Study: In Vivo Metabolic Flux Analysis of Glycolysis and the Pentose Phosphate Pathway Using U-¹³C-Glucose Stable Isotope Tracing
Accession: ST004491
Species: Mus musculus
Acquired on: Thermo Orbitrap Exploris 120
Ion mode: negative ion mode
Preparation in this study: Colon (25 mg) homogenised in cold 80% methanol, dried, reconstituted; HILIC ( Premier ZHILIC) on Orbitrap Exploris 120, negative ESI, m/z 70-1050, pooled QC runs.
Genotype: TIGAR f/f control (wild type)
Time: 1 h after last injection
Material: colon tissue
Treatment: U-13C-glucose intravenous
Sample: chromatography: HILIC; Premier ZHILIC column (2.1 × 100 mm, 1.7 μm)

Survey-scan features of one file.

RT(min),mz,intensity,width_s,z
0.38,816.576,4.2e6,5,1
0.38,285.259,1.7e6,3,-
0.39,255.233,1.8e8,4,1
0.39,277.217,2.0e7,4,-
0.39,227.202,1.1e7,1,-
0.39,407.257,8.3e6,3,1
0.39,201.071,3.4e6,4,1
0.39,435.288,2.8e6,4,1
0.39,307.192,1.6e6,2,-
0.40,251.202,2.8e6,2,-
0.40,253.217,6.0e7,4,1
0.40,241.217,8.4e6,4,1
0.40,278.221,4.5e6,4,-
0.40,249.186,1.6e6,3,-
0.41,227.202,2.1e7,2,1
0.41,271.228,5.7e6,5,-
0.41,409.272,4.0e6,4,1
0.41,299.259,3.3e6,5,-
0.41,321.244,2.2e6,4,1
0.41,423.252,2.0e6,4,-
0.42,213.186,1.9e6,3,-
0.42,319.228,6.5e6,3,1
0.42,297.244,3.3e6,4,1
0.43,279.197,4.0e6,3,-
0.43,171.139,3.8e6,2,-
0.43,225.186,2.9e6,2,-
0.43,223.170,1.8e6,2,-
0.43,295.228,3.4e6,3,1
0.43,199.170,4.8e6,2,1
0.43,269.212,3.0e6,3,1
0.43,269.131,1.8e6,2,1
0.44,834.529,2.6e6,6,-
0.45,455.317,2.8e6,4,-
0.45,506.289,2.5e6,5,1
0.45,552.273,2.4e6,5,1
0.45,134.895,2.0e6,3,-
0.46,241.073,1.8e6,2,1
0.47,885.550,4.8e6,5,1
0.47,171.139,2.4e6,1,1
0.47,810.529,1.8e6,6,-
